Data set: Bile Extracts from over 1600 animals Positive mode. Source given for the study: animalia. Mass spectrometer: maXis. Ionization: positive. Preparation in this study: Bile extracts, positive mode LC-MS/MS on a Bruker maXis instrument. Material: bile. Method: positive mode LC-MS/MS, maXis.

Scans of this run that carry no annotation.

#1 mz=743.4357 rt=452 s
184.0275 30
184.0726 999
185.0769 70
306.2774 34
603.5372 208
604.5439 79
605.5396 36
741.4676 30
743.4325 673

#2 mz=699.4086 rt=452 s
124.9977 11
128.9466 16
149.0728 11
158.9717 14
169.9928 12
173.0650 13
184.0344 26
184.0729 334
191.0257 14
206.0590 12
226.9482 16
230.2520 11
301.2031 11
441.3301 14
696.4412 18
697.4355 39
699.4084 999

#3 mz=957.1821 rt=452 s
149.0244 999
167.0245 42
184.0571 53
190.0499 32
205.0824 58
226.9483 66
245.0557 60
245.0844 132
246.0708 42
251.1072 30
274.0852 33
299.1069 123
299.1253 122
300.1251 38
301.1948 35
339.2877 35
351.2333 33
417.0219 137
418.0281 45
419.0167 102
420.0139 50
489.0842 397
490.0641 109
491.0867 177
492.0878 52
625.5340 35
778.5479 41
780.5547 32

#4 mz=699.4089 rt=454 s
111.0534 20
124.9989 14
149.0607 35
158.9608 15
159.1182 16
184.0732 386
226.9470 33
302.0456 15
305.2117 13
372.1956 14
517.3098 17
577.5170 19
593.4051 17
697.4459 26
697.4774 36
699.4092 999

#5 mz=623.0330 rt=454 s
125.9910 88
247.9344 68
269.9419 68
289.9388 85
290.9257 57
291.9378 60
292.9301 55
311.9554 62
331.9493 176
351.9566 89
352.9371 96
353.9476 63
373.9640 62
391.9695 72
393.9651 233
395.9666 70
413.9779 130
415.9719 181
455.9847 234
475.9910 208
477.9890 454
478.9939 54
540.0056 999
541.0081 130
558.0115 298
621.3519 76
621.4359 339
623.0305 913

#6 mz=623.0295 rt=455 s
204.9755 50
245.9415 68
287.9456 51
289.9453 74
291.9390 41
329.9492 74
331.9560 128
349.9687 55
351.9606 124
352.9420 63
353.9648 66
354.9420 55
371.9714 46
373.9615 52
393.9721 334
395.9726 61
413.9753 163
415.9738 93
455.9865 235
457.9729 120
475.9914 216
477.9926 318
478.9851 48
540.0085 999
541.0090 88
558.0187 234
621.4382 380
623.0335 868

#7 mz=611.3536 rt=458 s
143.0417 18
149.0203 38
150.0685 25
159.0566 16
171.0432 20
187.0385 33
201.0501 20
203.0680 95
204.0683 40
221.0576 16
317.1393 16
327.1692 25
327.2236 305
328.2369 55
351.0811 28
373.1935 27
489.3246 35
521.2066 36
522.2339 22
525.2245 17
544.2657 20
550.2477 21
575.2648 75
576.2676 36
608.3984 17
609.2809 23
609.4087 75
611.3499 999

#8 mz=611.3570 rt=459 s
142.9397 27
149.0202 63
184.0697 30
185.0318 26
190.0154 29
200.9510 60
203.0657 81
278.0663 43
327.2204 142
328.2263 56
351.0909 29
521.2039 42
523.1671 26
544.2606 41
550.2388 32
575.2593 33
609.3941 59
611.3525 999

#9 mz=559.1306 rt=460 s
135.0473 10
159.0824 26
160.0917 8
161.0251 14
175.0370 8
191.1030 9
203.0728 33
203.9725 8
204.0823 15
223.0643 14
224.0630 23
225.0374 13
225.0548 15
226.0457 11
264.2554 8
285.0103 9
287.0085 15
288.0159 12
299.0658 17
300.0646 10
301.0571 16
302.0637 14
303.0771 8
351.0862 10
357.0599 12
358.0518 9
557.3551 11
559.1295 999

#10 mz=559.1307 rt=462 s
135.0025 41
149.0196 62
158.9631 46
160.0834 47
161.0228 37
184.0750 70
203.0706 157
204.0744 41
226.0092 37
227.0399 35
257.2383 45
379.0264 37
559.1338 999

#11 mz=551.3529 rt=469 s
171.0516 54
184.0694 88
203.0744 76
208.8883 47
219.0759 45
309.2277 52
548.3828 56
549.2996 45
551.3552 999

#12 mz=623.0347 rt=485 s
216.9237 68
269.9370 92
287.9373 59
288.9171 56
289.9436 94
291.9374 59
311.9208 80
331.9555 85
351.9572 128
352.9374 83
353.9594 54
391.9786 59
393.9656 252
394.9736 52
395.9624 92
413.9730 196
415.9688 240
416.9637 67
455.9863 282
457.9867 121
475.9913 396
477.9826 419
478.9819 62
540.0061 972
541.0106 99
558.0172 410
559.0179 71
623.0289 999

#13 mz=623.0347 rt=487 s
247.9305 45
287.9478 50
289.9374 68
290.9168 54
291.9405 55
311.9486 72
312.0081 50
331.9519 133
333.9489 61
351.9568 130
391.9703 56
393.9724 130
395.9531 51
413.9761 170
415.9742 99
455.9904 203
456.9759 83
457.9701 79
475.9884 205
476.9975 62
477.9887 387
478.9780 50
540.0065 999
540.9745 74
541.0159 122
558.0129 369
620.0831 44
623.0293 852

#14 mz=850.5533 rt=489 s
146.9813 999
147.9863 62
164.9930 117
184.0200 90
184.0776 149
478.3281 85
504.3557 80
575.4540 81
575.5120 103
577.5104 126
578.5272 87
597.4617 249
598.4859 206
599.5024 293
600.5049 251
721.4165 149
721.4792 208
722.4750 211
723.4905 377
724.4957 227
725.4842 61
725.5212 67
779.5583 75
780.5512 571
781.5507 364
782.5621 500
783.5671 280
790.5366 63

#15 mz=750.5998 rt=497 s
146.9775 77
184.0701 124
189.0163 30
301.1382 125
413.2650 999
414.2677 239
549.4817 38
570.5249 97
571.4716 33
694.5147 47

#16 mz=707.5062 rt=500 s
184.0718 330
185.0735 27
186.0793 25
215.0892 18
232.9031 16
242.9377 27
300.9047 19
331.1183 14
331.1684 21
367.3230 15
369.2368 14
621.3857 16
707.5069 999

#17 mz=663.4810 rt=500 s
111.0439 18
155.0686 26
171.0606 21
172.0498 11
200.9516 15
253.1006 11
306.1281 14
663.4790 999

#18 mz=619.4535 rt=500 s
99.9972 12
155.0675 23
252.9871 13
287.9498 13
289.9028 16
290.9166 15
290.9393 16
311.9521 13
331.9073 17
331.9533 23
351.9637 22
353.9403 14
373.9608 21
381.1885 15
393.9603 46
413.9776 44
415.9308 27
415.9781 44
416.9598 15
433.9197 14
455.9841 31
457.9881 24
475.9886 82
477.0030 15
477.9882 82
540.0065 160
558.0157 79
619.4562 999

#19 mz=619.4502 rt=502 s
125.9806 20
155.0639 16
171.0653 18
199.0997 15
271.9318 17
288.9271 19
289.9435 35
290.9130 13
331.9571 21
333.9453 18
351.9588 18
353.9677 15
391.9746 13
393.9731 38
395.9493 13
413.9644 22
415.9329 19
415.9786 14
455.9796 74
475.9880 95
477.9812 108
478.1284 13
539.8174 14
540.0026 200
541.0109 16
557.8428 17
558.0145 95
619.4519 999

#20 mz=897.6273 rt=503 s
146.9748 32
184.0671 12
200.9481 10
325.0001 42
325.9613 7
325.9956 10
428.8299 7
502.3220 10
576.4988 14
597.4898 13
598.5074 8
647.4958 13
649.4908 8
721.4680 22
722.4704 9
723.4684 7
772.4726 10
773.5001 20
775.5473 11
780.4335 10
780.5598 33
781.4547 7
781.5485 13
782.5577 17
830.5658 9
832.5756 9
833.5784 7
897.6292 999

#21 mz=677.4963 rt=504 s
171.0629 7
184.0706 5
199.0940 10
200.9507 23
287.1436 6
551.3445 7
675.4072 7
675.4680 15
675.5111 10
677.4953 999

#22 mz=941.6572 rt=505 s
146.9820 67
164.9963 27
200.9441 21
337.9954 15
406.9305 18
420.8920 16
541.8768 15
597.4575 26
597.4847 30
601.4853 16
603.5279 17
622.4865 21
625.4943 14
694.8610 15
721.4568 22
722.4765 21
780.5650 51
781.5510 31
782.5668 23
783.5541 18
806.5566 50
807.5722 25
808.5632 38
808.6106 21
809.5298 14
809.5994 44
810.6314 14
941.6538 999

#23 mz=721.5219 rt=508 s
184.0747 23
721.5208 999

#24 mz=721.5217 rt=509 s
184.0730 22
721.5214 999

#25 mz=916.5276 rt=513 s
146.9799 630
147.9826 47
200.9519 67
226.9489 99
465.2319 59
575.4950 135
576.5103 72
577.5005 73
595.4665 47
597.4789 360
598.4485 121
598.4886 174
599.4560 55
599.4990 148
600.5020 59
721.3695 64
721.4756 522
722.4018 82
722.4721 194
723.4967 119
780.5502 999
781.5581 462
782.4980 119
782.5554 377
783.4948 61
783.5584 90
912.6312 87
913.5991 55

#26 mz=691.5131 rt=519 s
169.0514 7
171.0605 8
184.0713 12
188.0565 7
199.0965 11
215.0998 12
216.9212 29
226.9207 8
226.9490 9
271.1573 7
281.8759 6
313.2557 7
533.5162 6
591.3832 7
688.9306 7
689.4138 14
689.5225 23
691.5118 999

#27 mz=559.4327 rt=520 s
158.9568 41
199.0936 27
226.9613 26
227.9529 18
282.8807 21
293.1044 17
293.1377 43
333.1682 20
419.2766 40
433.2498 17
433.2910 33
557.4085 30
559.4346 999

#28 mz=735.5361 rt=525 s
184.0722 999
185.0746 85
186.0760 31
200.9528 78
226.9483 68
326.9012 31
735.5301 503

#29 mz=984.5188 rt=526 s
146.9842 405
184.0762 108
226.9543 57
404.9163 72
459.8027 48
576.5062 82
577.5237 52
597.4847 235
598.4496 51
598.4888 85
599.4496 75
599.5077 94
721.4183 125
721.4814 336
722.4914 223
723.4942 87
724.4431 51
724.5297 65
778.5268 60
780.5496 999
781.5599 469
782.4445 71
782.4832 58
782.5671 446
783.4611 62
783.5630 166
808.5804 59
809.5827 60

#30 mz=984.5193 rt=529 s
146.9829 326
158.9665 76
184.0708 96
200.9420 60
226.9451 153
256.9080 61
310.9056 88
310.9333 102
378.9151 93
404.9203 67
575.4840 90
597.3941 77
597.4732 251
598.4845 175
599.4894 194
721.4680 306
722.4673 178
723.4901 229
768.5342 80
780.4133 84
780.5523 999
781.5494 521
782.5668 481
783.4363 77
783.5650 177
785.5591 61
807.5848 93
848.5499 69

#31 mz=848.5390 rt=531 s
146.9810 999
184.0762 92
200.9527 77
216.9173 98
226.9474 103
232.9140 53
239.2380 62
378.9194 51
465.2460 94
575.4944 228
576.4950 46
577.4885 69
577.5453 74
597.3626 47
597.4846 831
598.4882 208
599.4943 125
600.4985 66
721.4790 491
722.4367 99
722.4842 205
723.4866 208
780.4599 183
780.5521 681
781.5566 344
782.5671 365
783.5275 88
783.5847 118

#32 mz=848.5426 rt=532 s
146.9802 999
184.0649 41
200.9448 89
216.9204 44
226.9512 103
378.9316 59
575.4830 79
575.5125 150
576.5308 79
577.4914 79
577.5228 82
597.4821 454
598.4841 193
599.4480 85
599.4994 150
721.3594 78
721.4713 424
722.4668 195
723.4777 108
724.4479 43
724.5012 101
780.4542 167
780.5478 829
781.4859 82
781.5526 347
782.5552 361
783.5287 59
783.5812 105

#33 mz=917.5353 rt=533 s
146.9807 985
200.9509 216
216.9254 81
313.1727 149
336.9263 117
378.9097 78
469.3272 246
470.3101 78
553.4014 132
575.4691 172
597.4252 182
597.4877 599
598.4796 242
599.4938 130
721.4757 496
722.4781 226
723.4957 333
724.4894 95
780.4052 110
780.4492 132
780.5411 999
781.4701 130
781.5538 540
782.5108 242
782.5569 457
783.5731 293
915.5643 349
915.6198 557

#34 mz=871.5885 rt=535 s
121.0974 56
146.9795 352
200.9203 97
200.9458 127
209.0799 64
216.9326 76
226.9504 278
362.9218 73
394.8901 69
447.3078 59
544.2448 69
592.7925 54
601.5062 76
601.5387 65
602.5192 59
603.5284 61
623.5108 180
624.5125 121
747.4414 76
747.4895 236
804.5649 55
806.5803 381
807.5597 57
808.4984 73
808.5737 165
810.5971 54
869.5742 69
871.5903 999

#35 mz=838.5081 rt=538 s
146.9829 196
184.0705 999
185.0714 136
200.9485 86
218.9219 69
226.9492 433
294.9285 73
362.9204 183
420.8941 71
430.9029 121
437.1925 67
498.8948 114
598.4875 117
721.4521 88
722.4327 70
767.5578 73
768.5560 169
778.5905 86
778.6349 71
780.5426 239
781.1839 86
781.5580 207
782.5547 290
783.5625 98
834.5742 90
835.5849 94
835.6135 108
836.6040 103

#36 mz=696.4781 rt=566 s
158.9650 173
200.9509 84
216.9235 103
218.9199 104
219.9255 65
226.9472 167
227.9530 32
286.9715 38
294.9286 51
545.3074 31
560.3801 46
560.5010 999
561.3192 39
561.4282 81
561.5027 448
562.4357 57
562.5168 110

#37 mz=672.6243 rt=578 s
158.9675 95
200.9507 460
216.9209 79
218.9145 81
226.9487 154
248.9456 44
266.8534 48
284.9966 51
301.8965 46
311.2935 45
336.9114 52
545.2809 51
670.3051 46
672.6237 999

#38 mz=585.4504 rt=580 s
107.9650 243
132.9844 239
145.0952 260
149.0236 239
158.9618 999
176.0788 275
177.0090 293
177.0417 246
184.8851 464
200.9552 767
226.9495 643
242.8455 307
244.9757 446
245.0011 400
252.8708 282
310.8403 321
378.9988 318
529.3936 503

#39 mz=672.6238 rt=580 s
158.9635 53
200.9506 458
216.9185 135
226.9556 134
264.9143 41
266.9586 38
284.8653 44
299.0009 37
336.9216 61
606.5709 37
613.4974 62
672.6232 999

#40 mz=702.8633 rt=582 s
158.9637 247
184.0744 153
216.9227 64
226.8811 36
226.9503 999
227.9552 39
228.9507 41
294.9316 35
294.9529 42
362.9246 82
430.8978 38

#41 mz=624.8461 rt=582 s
134.9999 46
158.9639 247
176.0583 49
200.9515 78
216.9189 468
218.9174 100
226.9503 565
267.9417 58
268.9082 41
302.2920 35
352.9015 41
354.8956 34
354.9450 35
393.9640 64
413.9625 45
415.9750 72
455.9838 60
475.9860 43
477.9731 48
478.9909 31
540.0073 159
541.0137 38
558.0286 80
621.8770 38
622.0278 999
622.8558 32
622.9631 60
623.0356 154

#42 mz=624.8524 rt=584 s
158.9660 258
200.9503 49
216.9224 355
218.9200 106
226.9445 371
244.9688 34
269.9419 34
286.9909 34
289.9461 56
294.9466 90
331.9448 60
354.8687 35
362.9241 31
393.9766 77
413.9549 43
415.9397 58
455.9285 39
455.9980 57
457.9887 53
476.0065 43
477.9898 125
539.9563 74
540.0043 190
558.0257 57
621.8918 68
622.0260 999
623.0076 182
623.0410 138

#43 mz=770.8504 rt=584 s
146.9812 173
158.9654 248
174.9515 33
176.0684 45
184.0756 305
200.9535 68
216.9175 84
218.9057 44
225.1053 35
226.9486 999
227.9572 38
270.9741 67
294.9423 151
295.9335 46
298.0464 38
325.2098 30
336.9238 40
362.8717 52
362.9225 197
374.2397 38
430.9129 59
563.4664 37
563.5037 35
586.4777 30
709.4164 37
709.4606 44
710.3945 32
768.5585 56

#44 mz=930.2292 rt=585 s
135.0102 17
158.9561 46
200.9483 41
216.9205 48
226.9503 202
243.9426 20
262.9396 17
352.8896 59
354.8840 22
356.0639 19
362.9267 23
394.9013 19
410.8542 21
419.0004 17
420.8468 18
420.8817 50
430.9189 37
462.8763 18
489.8978 17
530.8158 17
530.8630 23
590.8047 20
608.8926 27
623.4977 42
781.5962 20
808.5674 31
927.5919 19
930.2284 999

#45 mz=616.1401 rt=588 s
167.0508 97
169.0510 48
216.9214 110
218.9220 40
226.9342 45
239.0927 110
240.0961 93
241.0898 134
242.0965 64
284.9989 74
286.0101 51
286.9999 80
288.0020 39
299.0639 56
300.0629 74
301.0529 100
302.0496 50
303.0165 37
305.0117 54
356.0635 70
357.0619 171
358.0600 131
359.0600 87
418.0401 54
419.0250 40
420.9940 65
421.9636 46
616.1370 999

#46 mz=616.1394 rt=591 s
158.9264 91
158.9584 118
167.0286 75
167.0506 114
168.0486 139
208.8829 91
216.9230 273
218.9148 95
226.9493 218
239.0945 118
240.0912 152
241.0938 134
242.0841 72
286.9833 107
287.0145 98
299.0612 270
301.0593 134
302.0645 162
303.0546 86
355.0588 130
356.0224 80
356.0700 118
357.0655 238
358.0652 75
359.0405 72
359.0744 90
420.9986 109
616.1329 999

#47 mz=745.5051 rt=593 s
135.0015 65
158.9610 90
184.0741 400
185.0734 68
200.9512 999
203.0721 42
216.9201 102
226.9504 105
266.2580 63
268.9343 47
270.9709 199
284.8883 40
336.8571 45
336.9180 222
362.9204 54
510.7998 40
544.2560 39
643.4338 43
673.6343 58
674.6234 41
685.4513 87
686.3722 60
687.4376 51
742.5058 53

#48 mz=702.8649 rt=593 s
158.9645 257
184.0377 36
184.0728 128
200.9467 42
226.9493 999
227.9503 44
294.9456 35
362.9245 99

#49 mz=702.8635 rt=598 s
158.9631 276
159.9630 32
184.0734 140
226.9505 999
294.9376 73
362.9276 59

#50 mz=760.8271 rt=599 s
158.9654 40
184.0713 999
185.0739 82
216.9219 144
218.9174 59
226.9512 347
294.9354 35
352.8960 36
362.9218 30

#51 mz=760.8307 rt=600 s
158.9631 68
184.0733 999
200.9527 63
216.9241 135
218.9186 49
226.9495 280
352.9013 52
